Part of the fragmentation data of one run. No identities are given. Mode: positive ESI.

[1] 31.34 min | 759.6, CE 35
298.8:322 347.2:180 360.9:553 397.7:447 428.4:201 478.3:204 496.4:999 497.4:264 502.5:158 503.3:710 520.5:279 575.9:221 594.4:255 603.0:359 703.3:359 712.9:461 742.8:660 744.7:377

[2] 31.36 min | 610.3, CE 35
195.1:147 196.2:53 236.3:50 237.3:36 365.3:68 366.2:136 368.2:74 369.2:101 397.2:503 398.2:999 435.2:33 436.4:71 437.2:115 448.1:491 449.1:917 578.2:300 592.3:38 593.3:46

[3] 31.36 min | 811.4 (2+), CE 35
666.5:136 680.2:554 680.9:122 722.7:116 723.4:59 728.4:47 736.8:999 737.4:291 788.3:124 789.0:85 793.6:130 1065.6:54 1066.6:60 1164.5:83 1165.5:177 1166.5:52 1221.5:46 1222.6:63

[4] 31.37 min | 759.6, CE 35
245.2:306 281.0:599 292.3:176 335.3:205 478.3:496 485.0:154 496.1:536 502.4:920 503.4:970 519.3:124 539.4:325 586.1:280 591.2:999 597.4:389 618.4:601 638.4:890 643.7:154 673.4:188

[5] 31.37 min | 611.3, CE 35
195.2:147 196.1:115 236.2:86 365.2:61 366.3:82 367.3:100 369.2:99 370.2:80 397.2:388 398.2:663 399.3:871 437.2:103 438.3:117 448.2:222 449.2:735 450.2:999 577.9:68 579.2:464

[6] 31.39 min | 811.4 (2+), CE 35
666.2:137 680.2:451 680.9:142 722.7:100 723.4:67 727.8:48 736.7:999 737.4:260 788.2:153 788.9:86 793.7:83 1065.4:49 1066.4:77 1164.6:114 1165.6:143 1166.5:58 1221.7:55 1222.6:81

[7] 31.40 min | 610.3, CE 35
195.2:122 196.2:57 236.2:59 237.2:37 365.2:81 366.2:105 368.3:64 369.2:99 397.2:511 398.2:999 405.2:27 436.1:66 437.2:116 448.3:599 449.2:896 577.2:30 578.3:369 592.3:43

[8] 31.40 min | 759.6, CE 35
251.9:615 347.5:197 418.3:461 478.3:617 496.2:530 497.3:999 502.3:407 503.4:312 576.1:500 579.4:794 631.4:144 641.4:830 657.3:223 693.7:246 713.3:224 741.7:240

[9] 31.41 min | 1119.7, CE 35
576.1:999 781.2:830 794.5:461 1027.2:123 1074.1:359

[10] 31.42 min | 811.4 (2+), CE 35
666.5:125 680.2:451 681.0:139 722.8:139 723.5:54 736.8:999 737.4:286 788.3:149 789.0:73 793.6:121 794.5:44 995.4:36 1066.5:72 1164.5:96 1165.5:155 1166.5:49 1221.7:38 1222.6:62

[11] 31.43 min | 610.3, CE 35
195.1:146 196.2:61 236.2:63 237.1:38 337.2:29 365.2:73 366.2:140 368.2:65 369.2:83 397.2:482 398.3:930 435.4:30 436.3:79 437.3:112 448.2:493 449.2:999 578.2:357 592.1:30

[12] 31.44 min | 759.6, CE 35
249.1:169 281.1:431 403.4:175 419.3:212 476.0:178 479.3:413 496.1:175 496.8:546 502.2:587 503.6:863 521.2:406 548.4:601 587.5:380 597.0:999 603.5:900 619.3:272 677.9:415 680.1:482

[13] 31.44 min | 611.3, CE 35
195.2:128 196.2:66 197.2:44 365.3:45 366.3:95 367.2:120 369.2:63 370.3:84 397.2:366 398.2:583 399.3:781 437.1:110 438.2:128 448.3:221 449.2:583 450.2:999 578.2:46 579.2:369

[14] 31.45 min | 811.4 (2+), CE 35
666.2:113 666.9:76 680.3:677 681.3:48 722.8:158 723.7:90 728.0:60 736.8:999 737.5:295 788.4:221 793.5:109 1065.5:47 1066.5:71 1164.7:76 1165.5:167 1166.5:63 1221.5:50 1222.6:88

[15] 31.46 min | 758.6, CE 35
281.0:811 327.1:65 341.2:192 359.0:153 393.3:57 443.1:113 457.0:61 473.4:169 478.5:420 496.3:999 502.0:315 502.7:180 520.5:282 575.3:141 596.4:553 696.7:258 712.0:244 720.4:45

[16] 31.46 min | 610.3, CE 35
195.1:167 196.2:57 236.2:69 237.3:33 365.2:59 366.2:135 368.3:57 369.2:81 397.2:465 398.2:999 435.4:33 436.2:88 437.1:136 448.2:535 449.2:986 578.3:424 592.4:40 593.3:42

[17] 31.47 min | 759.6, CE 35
282.3:233 349.2:133 384.4:122 455.3:260 456.5:163 478.5:433 479.2:529 479.9:374 496.3:254 497.5:759 502.3:999 517.3:192 520.1:128 521.3:285 688.2:144 713.3:249 723.5:694 741.4:672

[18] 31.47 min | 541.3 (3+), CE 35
456.2:11 482.1:15 491.3:96 497.9:37 509.6:94 524.6:15 525.6:63 582.6:18 626.3:23 679.9:50 736.5:999 737.5:16 808.5:13

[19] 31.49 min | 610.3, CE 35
195.1:137 196.2:37 236.2:93 237.2:31 365.2:62 366.2:105 368.2:68 369.3:119 397.2:561 398.2:999 434.2:31 436.2:73 437.1:128 448.2:487 449.3:886 578.2:359 592.3:31 593.3:35

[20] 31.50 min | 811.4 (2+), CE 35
666.3:152 667.0:33 680.2:410 681.0:107 722.9:135 727.8:27 728.4:35 737.0:999 788.5:227 793.5:101 794.3:30 995.3:27 1065.4:34 1066.4:65 1164.5:65 1165.5:149 1166.5:49 1222.6:82

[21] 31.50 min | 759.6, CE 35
221.2:308 353.9:250 363.7:287 393.3:181 419.2:209 478.4:900 479.4:188 496.3:216 497.2:209 502.4:960 503.2:81 519.6:559 526.6:334 548.3:108 575.7:999 576.6:102 596.2:381 742.0:95

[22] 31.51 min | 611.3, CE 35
195.1:146 196.2:91 366.2:92 367.2:135 369.3:81 370.2:77 397.2:430 398.2:686 399.2:709 436.3:80 437.2:120 438.1:126 448.3:289 449.2:734 450.1:999 578.5:112 579.2:345 593.3:80

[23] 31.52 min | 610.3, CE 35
195.2:156 196.2:71 236.2:58 365.2:57 366.2:118 368.2:52 369.3:105 397.3:463 398.3:893 435.3:33 436.3:76 437.2:102 448.2:465 449.2:999 577.3:49 578.3:352 592.2:55 593.5:28

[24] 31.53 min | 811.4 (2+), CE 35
666.2:132 667.0:40 680.2:564 681.0:114 722.8:129 736.7:999 737.4:230 788.3:141 788.9:46 793.7:71 801.8:37 1065.5:54 1066.4:69 1164.5:87 1165.5:155 1166.6:57 1221.6:40 1222.5:68

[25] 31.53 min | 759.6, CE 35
281.3:294 375.1:373 432.9:314 446.1:518 455.5:440 478.5:810 479.4:999 496.4:918 497.5:906 502.4:583 503.5:836 520.2:690 606.2:601 610.1:717 628.9:324 643.7:374 661.4:585 715.4:579

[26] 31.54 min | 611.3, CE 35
195.2:99 196.2:80 197.2:54 365.2:72 367.2:118 368.3:57 370.2:71 397.2:381 398.2:593 399.3:733 436.1:61 437.1:91 438.2:134 448.3:254 449.3:653 450.2:999 579.2:467 593.2:50

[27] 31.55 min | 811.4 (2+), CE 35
665.8:62 666.4:195 680.2:579 681.0:117 722.8:136 723.5:67 736.7:999 737.4:486 788.3:197 789.0:96 794.1:78 995.4:49 1065.4:52 1066.4:57 1164.6:123 1165.5:154 1166.5:54 1222.5:97

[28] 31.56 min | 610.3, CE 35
195.1:147 196.2:53 236.1:72 365.3:108 366.3:135 368.2:45 369.2:89 397.3:564 398.2:999 435.2:31 436.1:96 437.3:128 448.2:558 449.1:983 577.5:72 578.2:389 592.3:44 593.3:36

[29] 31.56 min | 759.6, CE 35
221.3:195 249.0:166 265.6:363 341.3:92 478.3:999 479.6:133 489.6:209 496.3:297 502.4:518 503.3:91 515.6:257 589.5:120 595.6:148 597.0:314 629.7:195 647.8:141 715.5:221 727.2:143

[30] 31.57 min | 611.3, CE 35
195.1:123 196.1:79 365.2:76 366.1:87 367.2:145 368.1:74 369.2:91 370.2:75 397.2:363 398.2:554 399.2:869 437.3:173 438.1:123 448.1:195 449.2:660 450.3:999 578.2:68 579.2:411

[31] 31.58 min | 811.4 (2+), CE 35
666.3:103 680.2:453 681.0:138 722.8:106 723.6:46 728.0:46 736.9:999 738.0:40 788.3:143 789.0:38 793.5:67 1065.4:30 1066.4:60 1164.5:63 1165.5:137 1166.4:58 1221.6:30 1222.5:64

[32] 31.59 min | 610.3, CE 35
195.2:135 196.1:65 236.2:45 237.2:35 337.3:34 365.2:77 366.3:118 368.2:95 369.2:106 397.2:583 398.3:999 436.2:113 437.2:109 448.2:600 449.2:927 577.3:35 578.3:394 592.2:36

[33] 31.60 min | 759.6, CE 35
269.0:278 282.0:297 314.2:170 412.4:73 428.9:66 478.3:199 479.0:78 496.3:395 497.6:295 502.2:999 503.3:338 595.5:88 694.6:450 699.8:76 713.3:238 731.8:245 741.3:137 744.6:210

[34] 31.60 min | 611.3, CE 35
195.1:158 196.2:71 366.2:91 367.2:117 369.2:74 370.3:83 397.2:435 398.2:616 399.2:876 436.3:83 437.2:98 438.2:158 448.3:303 449.2:727 450.2:999 578.4:95 579.3:443 594.2:92

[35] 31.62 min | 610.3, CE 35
174.2:41 195.1:131 236.2:75 365.2:73 366.3:113 368.1:63 369.2:93 397.2:627 398.2:905 435.5:40 436.2:72 437.2:106 448.2:628 449.2:999 577.4:87 578.2:322 592.3:34 593.4:45

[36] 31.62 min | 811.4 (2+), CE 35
666.5:164 680.2:502 680.9:195 722.8:138 723.5:47 728.3:53 736.7:999 737.4:360 788.5:231 793.6:128 995.4:48 1065.4:39 1066.4:86 1164.5:93 1165.5:212 1166.5:63 1221.6:38 1222.5:78

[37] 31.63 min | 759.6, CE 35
379.2:205 429.0:261 459.4:165 478.2:336 479.4:142 497.6:128 502.4:997 503.4:999 504.1:161 554.4:145 559.4:881 582.7:108 598.2:232 609.1:128 618.6:304 620.5:206 692.6:545 693.3:484

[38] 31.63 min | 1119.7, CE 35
373.1:431 600.1:182 696.7:999 758.4:582 769.4:859 845.3:160

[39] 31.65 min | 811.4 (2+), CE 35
666.3:140 680.2:495 681.0:183 722.8:149 728.1:39 736.8:999 737.4:273 738.0:48 788.3:134 789.0:79 793.5:95 995.5:37 1066.4:67 1164.4:68 1165.5:163 1166.6:71 1221.4:32 1222.5:100

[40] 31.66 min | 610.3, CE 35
195.1:162 196.2:60 236.2:68 237.3:46 365.2:79 366.3:129 368.3:84 369.2:92 397.2:485 398.3:950 436.3:102 437.2:119 448.2:564 449.2:999 577.6:77 578.3:300 592.2:37 593.3:40

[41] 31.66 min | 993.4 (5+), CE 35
764.7:385 821.7:438 892.6:522 935.6:399 944.6:893 949.7:680 1048.7:999 1065.8:453 1104.8:635 1105.8:575 1145.5:502 1187.8:448 1189.8:407 1235.9:385 1236.6:361 1274.2:425 1275.0:366 1377.6:956

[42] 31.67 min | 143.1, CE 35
97.3:31 100.4:14 102.1:102 115.1:33 122.1:66 122.8:72 125.1:999 131.3:12 134.1:22

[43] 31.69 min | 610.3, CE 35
195.2:174 196.2:72 236.1:63 237.3:34 365.1:65 366.2:136 368.2:81 369.2:81 397.2:576 398.2:999 436.2:99 437.1:134 448.2:578 449.3:973 577.2:52 578.2:331 592.3:41 593.2:33

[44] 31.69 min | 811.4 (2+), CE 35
665.9:55 666.6:87 680.2:434 680.9:128 681.5:26 722.8:115 728.3:32 736.9:999 737.9:38 788.5:210 793.6:79 1065.6:38 1066.5:65 1164.6:82 1165.5:124 1166.4:45 1222.5:58 1223.6:36

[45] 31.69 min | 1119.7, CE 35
535.5:243 594.0:490 877.6:999 962.4:226 1087.7:352

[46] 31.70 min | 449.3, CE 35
169.1:53 187.1:20 195.3:13 245.2:56 263.3:22 278.1:14 313.3:15 337.3:999 358.9:24 363.1:10 375.1:14 403.1:38 403.8:14 422.3:13 426.3:11 430.9:159 432.1:22

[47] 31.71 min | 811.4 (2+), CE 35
666.3:112 680.2:384 681.0:139 722.8:117 723.4:38 728.1:36 736.9:999 737.8:65 788.3:148 789.1:71 793.7:90 995.5:39 1066.5:62 1164.5:49 1165.5:137 1166.5:48 1221.8:39 1222.6:82

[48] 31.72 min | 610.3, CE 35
195.2:150 196.2:57 225.3:30 236.2:64 237.2:45 365.2:82 366.2:110 368.2:64 369.2:91 397.2:501 398.2:999 436.2:87 437.1:118 448.2:507 449.2:897 577.4:59 578.3:313 593.3:35

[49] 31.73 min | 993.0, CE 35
651.9:225 699.0:270 700.3:615 701.0:258 755.9:220 764.5:999 812.1:313 821.1:957 830.7:544 850.1:608 878.1:259 893.5:241 918.3:845 934.6:579 935.8:196 944.7:394 949.0:331 978.1:205

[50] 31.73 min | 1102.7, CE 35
339.0:72 357.2:54 485.2:78 486.3:129 504.3:65 515.3:62 607.3:151 608.4:82 647.2:219 648.2:141 665.3:734 666.3:999 892.3:162 971.5:58 989.3:43 1044.5:279 1074.2:66 1084.5:554

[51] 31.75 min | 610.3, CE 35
195.2:186 196.2:52 236.1:71 237.2:42 365.1:74 366.2:129 368.2:85 369.3:73 397.1:585 398.2:996 436.3:85 437.2:112 448.1:657 449.2:999 577.2:69 578.2:331 592.3:38 593.3:39

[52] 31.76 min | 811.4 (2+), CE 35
666.2:163 666.9:39 680.4:622 722.7:127 723.4:57 728.4:42 736.4:157 737.0:999 738.0:37 788.4:217 793.6:99 802.1:38 1065.4:43 1066.5:60 1164.5:54 1165.5:138 1166.5:55 1222.5:79

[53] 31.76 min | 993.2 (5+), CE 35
699.9:260 700.9:368 764.3:459 821.2:456 822.0:251 878.1:236 934.7:480 1048.3:999 1049.2:618 1065.0:294 1065.9:260 1104.6:352 1105.3:852 1107.1:729 1114.8:267 1236.1:332 1273.9:416 1377.4:270

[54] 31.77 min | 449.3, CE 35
169.1:102 187.3:25 195.1:16 245.2:56 263.3:34 269.2:11 337.4:999 368.1:17 386.0:14 402.9:14 406.5:19 412.7:31 421.8:17 425.1:15 426.4:24 431.0:182

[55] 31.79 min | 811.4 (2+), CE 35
666.2:132 667.0:55 680.2:444 681.0:94 722.8:94 723.6:50 728.2:67 736.9:999 737.9:42 788.5:216 793.6:85 1065.5:43 1066.6:74 1164.5:77 1165.5:142 1166.5:64 1221.6:45 1222.5:71

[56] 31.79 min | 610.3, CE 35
174.1:36 195.1:162 196.2:60 224.2:32 236.3:80 365.2:87 366.2:127 368.3:80 369.3:100 397.2:606 398.2:999 436.2:97 437.2:119 448.2:665 449.2:960 577.3:81 578.3:320 592.3:41

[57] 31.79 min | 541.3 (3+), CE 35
456.1:15 474.9:10 481.9:19 491.3:128 497.6:52 498.4:11 509.7:84 525.7:57 582.8:22 626.5:14 680.1:45 736.5:999 737.4:38

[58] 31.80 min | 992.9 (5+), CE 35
699.4:351 700.6:647 821.1:335 918.3:576 944.9:529 949.3:755 1048.0:342 1064.7:387 1104.5:800 1105.1:784 1107.4:999 1182.5:324 1189.2:383 1235.9:330 1274.0:511 1274.8:368 1376.6:540 1377.4:354

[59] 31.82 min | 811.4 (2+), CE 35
666.2:135 667.1:49 680.2:486 681.0:158 722.8:117 723.4:50 727.9:67 736.8:999 737.6:267 788.2:153 789.1:101 793.7:98 995.4:51 1066.4:47 1164.6:94 1165.6:159 1166.5:53 1222.5:80

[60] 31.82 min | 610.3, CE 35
174.3:43 195.1:218 196.2:79 224.1:38 236.2:76 365.2:119 366.3:127 368.3:103 369.3:100 397.2:863 398.2:999 436.1:134 437.2:112 448.2:838 449.2:999 577.2:112 578.3:367 592.1:49

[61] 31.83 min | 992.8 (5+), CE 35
699.2:585 700.5:864 764.5:484 821.1:677 911.9:439 918.3:342 935.0:580 944.6:887 949.3:999 950.2:355 1048.2:700 1104.7:829 1107.4:761 1145.0:420 1236.2:577 1274.0:995 1368.7:432 1376.4:656

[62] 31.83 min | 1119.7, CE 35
656.4:605 795.2:999 811.3:215 814.3:661

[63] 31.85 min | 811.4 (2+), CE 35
308.2:36 666.1:102 680.2:495 681.1:112 723.0:210 728.1:53 736.7:999 737.5:316 788.3:185 789.1:49 793.6:104 1065.5:52 1066.5:79 1164.6:101 1165.6:167 1166.6:43 1221.6:52 1222.5:73

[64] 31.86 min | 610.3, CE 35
195.2:138 196.2:64 224.2:33 236.2:67 237.1:37 365.1:56 366.2:118 368.2:63 369.2:87 397.2:458 398.2:873 436.2:69 437.2:122 448.2:557 449.2:999 577.6:48 578.4:282 592.1:63

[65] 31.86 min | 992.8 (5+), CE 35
764.7:459 821.2:481 892.8:459 935.3:554 944.8:595 949.2:989 1048.3:951 1064.8:532 1104.7:875 1105.5:999 1107.2:589 1107.9:500 1144.9:431 1189.4:385 1207.6:453 1236.0:760 1274.0:417 1377.0:874

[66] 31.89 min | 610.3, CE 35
195.1:169 196.2:67 236.2:73 365.3:109 366.3:158 368.2:101 369.2:136 397.2:691 398.2:999 435.6:46 436.2:103 437.2:110 448.2:768 449.2:937 577.3:97 578.3:310 592.3:41 593.3:46

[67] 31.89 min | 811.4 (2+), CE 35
666.2:169 680.2:591 680.9:153 722.9:164 727.7:51 736.7:999 737.4:368 788.3:235 789.0:62 793.2:62 794.1:95 995.4:47 1066.4:61 1164.4:79 1165.5:191 1166.6:55 1221.5:55 1222.5:108

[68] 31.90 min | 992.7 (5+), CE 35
665.9:323 700.5:368 764.6:806 886.0:262 893.2:485 918.4:681 934.8:401 944.8:559 949.2:302 1048.3:710 1064.9:487 1104.8:999 1107.3:464 1145.0:376 1235.8:323 1273.7:504 1376.5:529 1377.3:357

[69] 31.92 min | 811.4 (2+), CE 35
665.9:76 666.6:113 680.2:538 681.0:159 723.2:138 728.0:91 736.8:999 737.6:246 788.5:229 793.2:80 794.0:66 995.6:58 1065.4:50 1066.6:68 1164.4:64 1165.4:204 1166.4:50 1222.6:111

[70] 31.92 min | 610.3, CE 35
195.1:127 196.1:60 236.3:81 237.3:39 365.1:66 366.2:167 368.3:90 369.2:103 397.2:557 398.2:999 436.3:95 437.2:90 448.2:499 449.2:997 561.2:35 577.3:40 578.3:362 592.3:38

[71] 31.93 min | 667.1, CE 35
230.1:23 241.2:19 243.2:12 259.1:20 261.2:10 269.2:48 305.0:23 323.0:107 330.1:103 345.1:999

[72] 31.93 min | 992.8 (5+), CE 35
700.6:825 764.8:496 821.1:735 935.2:614 944.8:543 948.9:358 949.6:709 1048.2:995 1105.0:999 1105.7:411 1107.8:828 1114.2:398 1145.1:353 1187.6:295 1236.7:346 1274.0:553 1376.7:497 1377.6:529

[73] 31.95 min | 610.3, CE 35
174.2:40 195.1:179 196.2:67 236.1:70 237.2:41 365.3:62 366.3:126 368.3:72 369.2:97 397.2:440 398.2:999 436.3:89 437.3:70 448.2:516 449.2:991 578.3:313 581.2:34 592.3:54

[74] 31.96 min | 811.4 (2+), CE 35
666.3:166 680.3:579 680.9:164 723.0:177 728.1:72 736.7:999 737.5:368 788.3:195 789.1:53 793.1:35 793.7:95 802.2:36 1066.4:83 1164.5:69 1165.4:196 1166.6:49 1221.6:42 1222.6:75

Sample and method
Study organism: Spinacia oleracea
Acquired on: LTQ-FT (Thermo Fisher Scientific)
Run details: tissue: leaf; organism: Spinacia oleracea; cultivar: Kurohaminstarland
Study: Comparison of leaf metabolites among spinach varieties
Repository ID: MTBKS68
